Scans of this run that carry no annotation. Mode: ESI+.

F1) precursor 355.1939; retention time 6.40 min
large [> 25 %]: 355.189 | small [≤ 25 %]: 183.100, 295.167, 313.179, 107.085, 209.086, 159.077, 267.175, 211.114, 184.108, 277.161, 225.111, 95.084, 277.219

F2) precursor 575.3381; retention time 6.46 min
large [> 25 %]: 295.168, 313.178, 575.339 | small [≤ 25 %]: 277.162, 399.225, 400.221, 253.127, 296.179, 459.237, 225.094, 115.053, 175.105, 293.156, 131.054

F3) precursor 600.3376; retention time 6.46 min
large [> 25 %]: 295.169, 235.112, 313.180, 267.174, 539.261, 141.070, 131.049, 227.107, 285.182, 253.122 | small [≤ 25 %]: 296.171, 277.158, 175.077, 265.160

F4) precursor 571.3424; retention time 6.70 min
large [> 25 %]: 295.168 | small [≤ 25 %]: 296.172, 371.227, 313.179, 277.157, 395.225, 249.160, 267.170, 83.049, 89.060, 133.084, 177.114, 159.081, 225.132

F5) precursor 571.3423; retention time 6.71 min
large [> 25 %]: 295.168 | small [≤ 25 %]: 296.172, 371.226, 249.163, 133.086, 267.176, 313.178, 395.220, 277.157, 89.060, 355.190, 253.126, 83.048, 295.215

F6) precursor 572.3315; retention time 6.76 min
large [> 25 %]: 295.168 | small [≤ 25 %]: 296.173, 267.175, 277.158, 395.220, 313.179, 355.191, 371.227, 83.049, 253.119, 225.128, 570.460

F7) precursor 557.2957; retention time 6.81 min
large [> 25 %]: 313.179, 295.168, 115.053, 314.184 | small [≤ 25 %]: 267.177, 209.096, 277.159, 251.144, 253.121, 211.115, 249.163, 296.175, 225.128, 159.081

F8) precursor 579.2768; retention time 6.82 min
large [> 25 %]: 353.172, 579.269, 477.222 | small [≤ 25 %]: 354.176, 335.161, 377.169, 478.225, 577.272, 267.174, 88.076, 336.164

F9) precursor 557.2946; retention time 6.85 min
large [> 25 %]: 313.179, 295.169, 115.054 | small [≤ 25 %]: 314.182, 267.174, 277.156, 209.094, 225.125, 296.172, 249.166, 207.115, 211.114, 285.184, 297.182

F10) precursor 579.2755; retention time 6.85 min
large [> 25 %]: 353.171, 579.269 | small [≤ 25 %]: 354.175, 477.223, 335.163, 577.278, 377.166, 295.173, 478.227, 313.177

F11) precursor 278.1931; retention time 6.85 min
large [> 25 %]: 278.189 | small [≤ 25 %]: 149.023, 233.132, 117.070, 105.068, 191.089, 91.053, 234.137, 155.085, 205.088, 218.110, 207.114, 84.080, 183.124

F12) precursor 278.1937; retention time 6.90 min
large [> 25 %]: 278.191, 233.134 | small [≤ 25 %]: 149.023, 105.070, 117.070, 191.088, 91.052, 179.086, 205.101, 193.101, 218.108, 106.074

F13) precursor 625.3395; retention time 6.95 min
large [> 25 %]: 625.331, 453.187 | small [≤ 25 %]: 454.188, 393.174, 333.146, 565.276, 311.159, 623.293, 265.161, 88.076, 111.079, 365.171, 396.180, 215.070

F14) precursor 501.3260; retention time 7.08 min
large [> 25 %]: 313.180, 501.320, 295.169, 314.181 | small [≤ 25 %]: 251.140, 267.176, 197.097, 277.155, 499.296, 225.127, 209.093, 239.139, 135.120, 253.123

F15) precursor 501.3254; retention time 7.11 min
large [> 25 %]: 313.181, 295.169, 251.143, 314.183 | small [≤ 25 %]: 499.306, 277.160, 267.172, 249.162, 225.127, 253.127, 211.113, 315.190, 269.152, 227.104

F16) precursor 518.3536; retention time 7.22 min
large [> 25 %]: 313.180 | small [≤ 25 %]: 314.183, 295.169, 501.318, 267.174

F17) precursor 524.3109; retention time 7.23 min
large [> 25 %]: 353.172, 524.305 | small [≤ 25 %]: 354.175, 335.162

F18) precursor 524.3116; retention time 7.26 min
large [> 25 %]: 353.171, 524.305 | small [≤ 25 %]: 354.175, 335.161, 355.179, 522.302

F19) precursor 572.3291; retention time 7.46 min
large [> 25 %]: 295.170, 267.174 | small [≤ 25 %]: 83.049, 313.179, 277.159, 296.173, 395.220, 377.211, 225.128, 253.122, 237.127, 249.164, 355.189, 268.178

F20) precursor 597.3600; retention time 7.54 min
large [> 25 %]: 395.181, 595.268, 295.168, 335.163, 296.173, 396.186, 313.179, 267.171 | small [≤ 25 %]: 268.179, 537.259, 249.164, 336.167, 131.047, 253.122

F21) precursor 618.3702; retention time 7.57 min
large [> 25 %]: 311.163, 293.153 | small [≤ 25 %]: 265.159, 312.166, 283.168, 371.184, 353.174, 294.156, 247.148, 275.143, 195.115, 313.173, 161.099, 237.166

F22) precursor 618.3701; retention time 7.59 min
large [> 25 %]: 311.163, 293.153 | small [≤ 25 %]: 312.167, 265.158, 283.169, 371.183, 275.142, 247.149, 294.156, 353.174, 251.142, 345.204, 195.117, 237.163

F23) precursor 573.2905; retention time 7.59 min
large [> 25 %]: 313.179, 295.169, 314.182 | small [≤ 25 %]: 183.080, 267.173, 573.284, 296.173, 277.157, 155.084, 249.164, 251.143, 207.119, 225.129, 285.181

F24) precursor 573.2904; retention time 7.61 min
large [> 25 %]: 313.179, 295.168 | small [≤ 25 %]: 314.182, 183.081, 267.173, 573.282, 355.189, 296.172, 155.086, 277.155, 253.120, 285.182, 225.126, 249.162

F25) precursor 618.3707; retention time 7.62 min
large [> 25 %]: 311.164, 293.153, 265.159 | small [≤ 25 %]: 312.166, 283.167, 294.157, 371.185, 275.142, 247.147, 353.175, 251.142, 237.164, 161.096, 345.203

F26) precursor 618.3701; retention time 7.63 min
large [> 25 %]: 311.163, 293.154 | small [≤ 25 %]: 265.158, 312.167, 283.169, 371.183, 275.143, 294.155, 247.147, 353.174, 161.095, 223.111, 266.162, 195.117

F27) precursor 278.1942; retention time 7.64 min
large [> 25 %]: 233.132, 149.024, 117.071, 91.054 | small [≤ 25 %]: 191.086, 234.137, 105.069, 129.075, 155.083, 178.077, 179.082, 217.074, 205.106

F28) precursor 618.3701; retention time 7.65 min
large [> 25 %]: 311.163, 293.153, 265.158 | small [≤ 25 %]: 312.167, 283.168, 371.186, 275.141, 247.147, 353.173, 294.156, 161.096, 251.141, 223.111, 237.164

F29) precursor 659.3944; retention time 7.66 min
large [> 25 %]: 295.167, 88.076, 313.182, 311.165, 277.157, 296.172, 115.056, 149.099 | small [≤ 25 %]: 293.154, 239.100, 268.176, 356.194, 352.173, 537.260

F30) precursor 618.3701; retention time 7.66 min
large [> 25 %]: 311.164, 293.153 | small [≤ 25 %]: 265.158, 312.166, 283.169, 371.184, 353.174, 247.147, 294.156, 275.141, 161.096, 237.163, 251.141, 345.204

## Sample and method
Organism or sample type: Euphorbia abdelkuri
Instrument: Maxis II q-TOF
Preparation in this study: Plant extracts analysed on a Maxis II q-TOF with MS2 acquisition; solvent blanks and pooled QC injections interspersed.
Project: Various plant parts
Keywords: Euphorbia, LC-MS
